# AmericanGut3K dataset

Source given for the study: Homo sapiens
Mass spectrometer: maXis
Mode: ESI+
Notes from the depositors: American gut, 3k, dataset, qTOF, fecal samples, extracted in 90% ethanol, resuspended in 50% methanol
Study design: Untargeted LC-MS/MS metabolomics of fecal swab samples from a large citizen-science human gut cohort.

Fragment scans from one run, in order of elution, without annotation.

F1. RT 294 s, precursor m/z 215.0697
#m/z	I
215.0715	100
212.1117	40
184.1126	28
149.9427	22
213.1105	19
190.0506	15
204.0622	14
152.1299	13
204.1480	12
160.9597	8
181.0495	8
200.0373	8
131.9292	8
169.0816	8
167.8986	7

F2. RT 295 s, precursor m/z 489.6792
#m/z	I
489.6791	100
342.1181	67
268.0967	53
328.1024	27
334.0963	24
333.1137	21
316.0859	20
184.1120	11
314.0871	11
298.0745	10
212.1075	10
269.1002	10
388.1079	9
343.1208	7
319.0984	5
335.1004	4
317.0891	4
280.0656	3
286.1070	3
329.1053	3
213.1124	2
299.0780	2
360.0762	2
288.0904	2
378.0876	2
270.1012	2
333.3494	1
344.1168	1
185.1170	1
389.1092	1
242.1177	1
270.0865	1
370.0990	1
240.1022	1
305.0807	1
330.0996	1

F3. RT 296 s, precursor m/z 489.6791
#m/z	I
489.6792	100
342.1178	67
268.0975	58
328.1030	24
334.0970	24
316.0863	21
333.1140	19
184.1129	10
269.0998	10
314.0862	9
298.0760	9
212.1068	8
343.1210	7
388.1068	7
319.0992	6
335.1000	5
280.0651	4
317.0896	4
286.1079	3
378.0860	2
344.1162	2
305.0815	2
329.1046	2
360.0771	2
370.0970	2
299.0767	2
287.1091	1
389.1118	1
333.3374	1
213.1115	1
242.1165	1
185.1165	1
315.0906	1
270.1061	1
318.0884	1
288.0899	1

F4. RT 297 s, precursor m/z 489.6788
#m/z	I
489.6793	100
342.1181	69
268.0969	61
328.1029	27
334.0959	26
316.0858	21
333.1145	20
314.0859	11
212.1076	11
184.1128	10
269.1006	10
298.0750	9
388.1074	7
343.1215	7
319.0969	5
335.1017	5
280.0652	4
286.1085	4
317.0895	4
329.1039	2
213.1131	2
378.0858	2
299.0764	2
389.1126	2
288.0903	2
344.1182	2
185.1177	2
360.0761	1
305.0854	1
287.1106	1
370.0999	1
336.1012	1
286.0764	1
346.0966	1
242.1177	1
276.0904	1

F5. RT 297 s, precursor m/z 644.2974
#m/z	I
336.1211	100
268.0973	92
489.6794	53
314.1389	40
342.1185	35
490.1807	28
269.1006	16
333.1143	10
328.1028	10
315.1419	8
490.6830	8
314.0877	7
286.1079	6
316.0863	5
212.1078	5
334.0975	5
184.1124	5
343.1199	3
298.0764	3
388.1073	3
308.0892	2
337.1239	2
319.0988	2
270.1022	2
491.1841	1
280.0653	1
305.0828	1
335.1010	1
378.0850	1
370.0956	1

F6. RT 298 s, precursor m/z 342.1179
#m/z	I
268.0981	100
342.1152	53
212.1068	21
184.1147	20
333.1150	19
328.1005	16
334.0984	16
269.0976	14
316.0833	11
314.0887	10
286.1076	9
213.1094	5
298.0746	5
185.1154	4
314.0528	4
312.1266	3
325.2526	3
305.0812	3
319.0932	3
330.0708	2
340.1138	2
287.1088	2
329.1064	2
196.1083	2
332.0589	2
326.0428	2
327.1977	2
288.0493	2
340.1519	2
290.0483	2
307.0823	2
269.0608	2
270.0837	2
288.0879	2
299.0760	2
322.2170	2

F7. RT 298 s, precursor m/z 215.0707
#m/z	I
215.0679	100
184.1107	50
204.0649	46
212.1103	43
203.7869	28
155.1573	27
210.0276	27
131.9728	26
213.1083	26
203.8056	24
175.0972	24
151.9382	23
161.0406	21
209.0442	20
156.0812	19
196.1159	14
149.9370	13
157.0880	13

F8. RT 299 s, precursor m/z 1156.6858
#m/z	I
1156.6736	100
556.3423	48
212.1624	45
443.2538	34
488.2651	33
1138.6744	32
601.3544	28
214.0834	26
425.2391	22
538.3260	22
669.4227	22
232.0921	20
945.5187	18
241.1138	17
240.1361	15
946.5212	14
231.1712	14
670.4392	13
426.2437	12
444.2591	12
489.2609	12
714.4534	12
357.1767	12
266.1526	11
555.1900	11
602.3522	11
828.4484	11
408.2296	11
1042.8284	11
308.1720	10
406.0281	10
703.3585	10
204.1000	10
184.1675	10
542.3380	10
265.1640	9

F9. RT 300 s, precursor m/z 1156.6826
#m/z	I
1156.6840	100
538.3230	68
945.5375	33
425.2360	31
443.2451	30
669.4347	26
670.4214	20
1139.6633	19
939.6017	19
858.4949	18
204.0959	17
753.4623	16
556.3295	15
752.4604	15
272.1653	15
232.0916	14
338.2039	14
189.0828	14
256.1671	13
281.1830	12
859.4943	12
310.2177	12
184.1666	11
629.3383	11
1025.5935	11
510.3411	11
706.1874	11
205.0991	10
299.1960	10
358.1847	10
470.2705	10
564.3220	10
327.1673	10
357.1713	10
425.1971	10
426.2528	10

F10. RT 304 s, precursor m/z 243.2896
#m/z	I
243.2915	100
197.0836	51
184.1702	49
203.0835	41
204.0262	41

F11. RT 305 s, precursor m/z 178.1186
#m/z	I
178.1223	100
119.0499	37
167.0246	11
119.0818	11
166.9428	10
91.0544	6
147.9570	6
128.9482	6

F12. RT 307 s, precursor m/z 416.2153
#m/z	I
119.0857	100
135.0817	17
120.0887	12
281.1332	8
117.0726	6
85.0288	4
115.0498	3
99.0363	3
83.0476	3
356.7435	2
388.8546	2
129.0528	2
111.0488	2
347.1592	2
396.1069	2
87.0424	2
121.0931	2
136.0829	2
143.0072	2
144.0135	2
263.1254	2
397.9642	2
94.0744	2
171.0433	2
283.1490	2
393.8331	2
213.0142	2
154.1162	2
367.8542	1
414.1389	1
159.1125	1

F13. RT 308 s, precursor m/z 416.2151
#m/z	I
119.0850	100
135.0774	14
120.0902	11
133.0619	4
91.0528	3
83.0917	2
84.0516	2
140.0806	2
103.0557	2
136.0716	2
268.1031	2
295.1208	2
98.0334	1
177.0899	1
236.0656	1
401.0540	1
183.0362	1
280.1249	1
281.1386	1
121.0939	1
176.9868	1
215.1049	1
357.1452	1

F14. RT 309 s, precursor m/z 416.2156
#m/z	I
119.0855	100
120.0884	19
135.0798	18
134.0689	5
107.0861	5
111.0464	4
83.0503	4
416.2140	4
228.9046	3
136.0860	3
165.0728	3
392.7359	2
161.0492	2
291.8391	2
366.4498	2
281.1304	2
187.0294	2
221.1552	2
267.9487	2
347.1758	2
135.0460	2
200.1048	2
129.0552	2
397.2052	2
91.0528	1

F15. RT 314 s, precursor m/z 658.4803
#m/z	I
117.0902	100
175.1324	89
291.2112	23
233.1703	17
176.1361	9
349.2556	8
183.1872	8
407.2928	8
135.1027	6
299.0563	6
177.1308	6
154.9874	6
177.1538	6
639.3752	6
121.0267	6
175.1077	6
352.2485	5
300.3558	5
310.2278	5
575.4167	5
483.3672	5
234.1834	4
240.8527	4
273.2185	4
290.9088	4
309.2286	4
426.8646	4
645.3605	4
348.9819	4
653.3694	4
350.2668	4
568.9210	4

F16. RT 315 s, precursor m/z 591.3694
#m/z	I
591.3704	100
545.3773	16
262.9438	11
389.7072	11
413.9362	11
173.0800	10
533.3249	10
166.9096	9
178.0997	9
263.0108	8
560.0062	8
121.1018	8
522.9244	7
528.0118	7
544.0452	7
575.2032	7
149.0415	7
249.1166	7
537.7605	7
549.0025	7
346.2141	6
371.1616	6
487.3185	6
358.9962	5
499.7498	5

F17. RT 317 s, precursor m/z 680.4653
#m/z	I
680.4697	100
332.2156	16
127.0866	14
130.9494	14
306.9546	14
396.8738	14
256.1495	13
201.1308	12
300.0634	12
354.0771	11
532.6761	10
335.2169	9
484.9236	9
338.8175	9
613.1072	9
622.0142	8
333.9276	7

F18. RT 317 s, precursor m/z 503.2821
#m/z	I
503.2809	100
437.1835	14
175.0081	12
153.0584	11
425.1768	11
398.9229	11
182.8411	10
349.0168	10
439.0127	10
457.2780	10
326.0504	10
335.8511	9
501.2541	9
418.1946	8
204.1834	7
230.0598	7
397.0979	7
399.2258	7
164.9178	6
178.9422	6
212.9921	6
323.8124	6
359.1257	6
475.2836	6
365.0456	6
469.2260	6
501.1569	6

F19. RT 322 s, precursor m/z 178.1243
#m/z	I
178.1232	100
119.0493	22
91.0541	11
159.1199	8
146.9631	5
132.0022	4
133.9852	4

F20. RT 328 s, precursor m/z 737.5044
#m/z	I
737.5063	100
702.8246	5
671.0660	5
662.5135	4
298.2096	4
317.0392	4
229.0741	4
530.3995	4
437.1971	3
605.4816	3
161.0888	3
664.4088	3
676.0272	3
717.0192	3
718.8734	3
278.0473	3
694.9729	3
595.6248	3
661.4408	3
712.9966	3
505.3383	3
717.4805	3
690.0163	2
697.0654	2

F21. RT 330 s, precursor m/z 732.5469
#m/z	I
732.5532	100
233.1769	62
291.2195	45
715.5222	39
213.1062	32
231.1613	29
647.0540	29
643.9882	28
80.9489	27
523.3835	27
569.9631	26
351.1875	26
189.1655	25
219.1752	25
117.0897	21
175.1342	21
407.2865	21
141.0108	21
368.2599	20
115.9606	18
234.1653	17
641.2216	17
675.2225	17
365.7911	15
575.6541	15
424.9508	13
657.4258	13
672.7244	13
703.0334	13

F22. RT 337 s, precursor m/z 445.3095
#m/z	I
445.3129	100
443.2944	15
205.1929	10
225.9543	10
116.0677	9
99.0493	9
409.1152	8
415.1367	8
317.0253	8
384.8564	7
399.2314	7
231.1307	6
305.0882	6
314.9170	6
357.2581	6
360.8222	5
371.1852	5

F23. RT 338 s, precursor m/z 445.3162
#m/z	I
445.3139	100
203.0364	14
419.9984	12
407.0217	10
86.0964	9
191.0235	9
278.0245	8
347.2175	8
397.8091	7
396.9340	6
248.2449	6
427.1323	6
333.8396	6
118.0830	5
272.0991	5

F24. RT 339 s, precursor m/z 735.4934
#m/z	I
735.4836	100
121.0677	12
289.9275	11
363.8145	11
410.0291	10
256.7886	10
341.0161	10
696.9568	10
349.2724	9
625.2170	9
438.1846	9
540.2479	9
639.0901	9
670.9344	8
730.9681	8
732.5614	7
115.0273	7
733.0772	7
728.0574	7
581.0350	6
693.0587	6
250.9573	5
665.9134	5
684.3939	5

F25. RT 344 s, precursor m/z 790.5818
#m/z	I
233.1742	100
134.1026	97
457.9783	97
249.8693	89
117.0934	83
777.8086	81
787.0784	75
176.1344	72
636.8223	64
407.2759	61
776.5338	61
175.1280	50
349.2571	50
389.2219	50
149.0090	47
387.0219	47
629.7565	44

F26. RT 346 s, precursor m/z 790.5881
#m/z	I
117.0886	100
790.5978	97
291.2138	37
185.0584	33
343.0025	32
414.9169	32
737.5006	32
773.5587	32
437.0073	28
727.9318	25
540.0173	25
175.1364	22
774.5993	21
581.4153	19
79.8770	18
302.1024	18
425.3516	18
432.2084	18
663.1287	18
109.1045	17
397.2339	17
692.8663	17
493.3725	16
724.0284	16
728.0153	16
499.8480	15
390.9699	15

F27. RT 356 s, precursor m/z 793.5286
#m/z	I
793.5272	100
230.8437	13
321.0358	13
644.0073	12
305.0714	10
177.1157	9
480.2784	9
790.5868	9
237.0865	8
266.9785	8
136.9323	8
356.2170	8
777.0693	8
247.2053	7
253.8534	7
305.1470	7
731.0079	7
791.9642	7
134.0708	6
585.1707	6
751.0319	6
790.2593	6
710.8550	6
754.6475	5

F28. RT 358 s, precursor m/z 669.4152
#m/z	I
669.4149	100
278.2189	12
241.9184	6
139.1173	6
170.0850	6
622.0196	6
204.8866	5
259.1209	5
392.1851	5
628.9919	5
351.9559	5
355.2478	5
386.9978	4
510.3603	4
626.2972	4
575.3715	4
609.1967	4
619.8325	4
622.2653	4
435.2192	4

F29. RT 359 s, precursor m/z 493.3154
#m/z	I
493.3142	100
178.0375	7
421.2062	7
171.0601	6
279.2240	6
334.2196	5
247.0547	5
310.1620	5
299.0867	5
230.1131	4
167.0010	4
218.0563	4
318.7883	4
440.8168	4
491.1818	4

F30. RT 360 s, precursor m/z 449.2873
#m/z	I
449.2871	100
447.2947	13
112.0509	7
142.9487	6
130.9585	5
